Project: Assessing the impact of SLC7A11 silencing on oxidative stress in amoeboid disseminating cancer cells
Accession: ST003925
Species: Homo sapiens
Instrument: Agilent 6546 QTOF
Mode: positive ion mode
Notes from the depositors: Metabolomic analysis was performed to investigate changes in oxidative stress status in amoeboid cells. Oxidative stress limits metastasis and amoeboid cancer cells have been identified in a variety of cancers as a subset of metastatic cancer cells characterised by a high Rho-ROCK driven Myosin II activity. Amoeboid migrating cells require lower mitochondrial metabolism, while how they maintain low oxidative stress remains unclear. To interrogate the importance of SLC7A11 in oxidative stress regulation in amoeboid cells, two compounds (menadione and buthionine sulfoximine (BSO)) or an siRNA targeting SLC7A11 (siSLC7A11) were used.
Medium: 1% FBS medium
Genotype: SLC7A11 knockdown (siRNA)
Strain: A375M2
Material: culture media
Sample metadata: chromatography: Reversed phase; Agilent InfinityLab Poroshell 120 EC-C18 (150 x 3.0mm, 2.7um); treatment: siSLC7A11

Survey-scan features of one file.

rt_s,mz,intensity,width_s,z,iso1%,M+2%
655,829.352,1.1e4,5,-,-,-
655,701.485,1.0e4,5,-,-,-
655,535.256,8.6e3,4,-,-,-
656,113.069,2.9e4,7,-,-,-
656,183.147,2.5e4,8,-,-,-
656,835.368,2.3e4,5,1,43,-
656,229.152,2.0e4,7,-,-,-
656,125.070,1.7e4,7,-,-,-
656,183.111,1.3e4,7,-,-,-
656,557.244,1.2e4,4,-,-,-
656,296.157,1.2e4,6,-,-,-
656,138.090,8.9e3,5,-,-,-
658,394.100,4.0e4,6,-,-,-
659,326.113,3.4e4,6,-,-,-
659,348.112,2.0e4,6,-,-,-
659,345.138,1.3e4,5,-,-,-
659,230.045,9.8e3,5,-,-,-
659,1687.461,6.0e3,10,-,-,-
659,1651.152,5.8e3,7,-,-,-
661,1630.190,6.9e3,8,-,-,-
664,176.969,8.4e3,18,-,-,-
665,390.877,7.0e3,14,-,-,-
666,440.143,2.0e4,8,-,-,-
666,118.919,1.8e4,16,-,-,-
666,158.958,1.5e4,18,-,-,-
666,456.174,1.2e4,4,-,-,-
666,261.018,1.0e4,17,-,-,-
666,399.022,9.5e3,11,-,-,-
666,197.126,8.7e3,19,-,-,-
666,478.156,6.4e3,5,-,-,-
667,196.905,3.1e4,15,-,-,-
667,273.087,2.1e4,14,-,-,-
667,197.006,2.0e4,14,2,24,-
667,393.006,1.7e4,12,1,27,-
667,1051.289,1.5e4,6,-,-,-
667,841.435,1.1e4,6,-,-,-
667,841.232,1.1e4,6,-,-,-
667,274.093,1.0e4,16,-,-,-
667,1051.794,8.6e3,6,-,-,-
667,102.924,8.1e3,13,-,-,-
667,568.966,7.6e3,10,-,-,-
667,1056.534,6.1e3,8,2,73,-
668,214.915,4.1e4,16,-,-,-
668,273.163,1.8e4,10,-,-,-
668,337.079,1.3e4,6,-,-,-
668,1051.039,1.0e4,7,2,149,-
668,841.036,8.5e3,7,-,-,-
668,119.917,6.2e3,10,-,-,-
669,236.897,8.0e3,11,-,-,-
670,549.108,2.2e4,6,1,23,-
670,311.142,1.9e4,4,-,-,-
670,377.040,1.4e4,15,-,-,-
670,1082.564,1.0e4,6,-,-,-
670,353.043,7.2e3,13,-,-,-
670,116.940,7.0e3,10,-,-,-
670,375.026,7.0e3,10,-,-,-
671,1082.802,8.8e3,5,-,-,-
671,866.443,6.6e3,6,-,-,-
672,318.138,2.2e4,5,-,-,-
672,304.208,1.3e4,5,-,-,-
672,1082.550,9.0e3,8,2,72,-
672,1082.308,8.1e3,5,2,76,-
672,745.110,6.5e3,7,-,-,-
672,285.052,5.9e3,7,-,-,-
672,537.145,5.8e3,4,-,-,-
673,176.092,9.8e3,9,-,-,-
674,606.251,2.3e4,6,1,45,-
674,374.109,2.2e4,7,-,-,-
674,628.233,1.7e4,8,1,45,-
674,145.076,1.4e4,10,-,-,-
674,397.075,1.2e4,10,-,-,-
674,120.079,9.7e3,11,-,-,-
674,523.031,7.4e3,9,-,-,-
674,682.223,7.3e3,4,-,-,-
674,1082.294,6.4e3,9,-,-,-
675,116.069,3.9e4,10,-,-,-
675,112.020,2.5e4,9,-,-,-
675,235.105,2.3e4,10,-,-,-
675,292.096,2.3e4,8,-,-,-
675,111.090,1.9e4,8,-,-,-
675,203.079,1.8e4,11,-,-,-
675,103.052,1.5e4,11,-,-,-
675,162.089,1.5e4,9,-,-,-
675,176.067,1.4e4,9,-,-,-
675,178.084,1.4e4,8,-,-,-
675,239.076,1.3e4,9,-,-,-
675,139.084,1.2e4,9,-,-,-
675,192.045,1.2e4,9,-,-,-
675,229.130,1.2e4,9,-,-,-
675,142.030,1.2e4,10,-,-,-
675,137.040,1.1e4,8,-,-,-
675,919.124,1.1e4,8,-,-,-
675,977.990,8.6e3,6,-,-,-
675,329.059,8.2e3,9,-,-,-
675,978.198,8.2e3,6,-,-,-
675,115.020,6.4e3,8,-,-,-
676,617.238,4.5e4,6,1,36,17
676,705.216,3.7e4,6,1,40,15
676,231.146,3.0e4,10,-,-,-
676,661.227,2.7e4,6,1,37,17
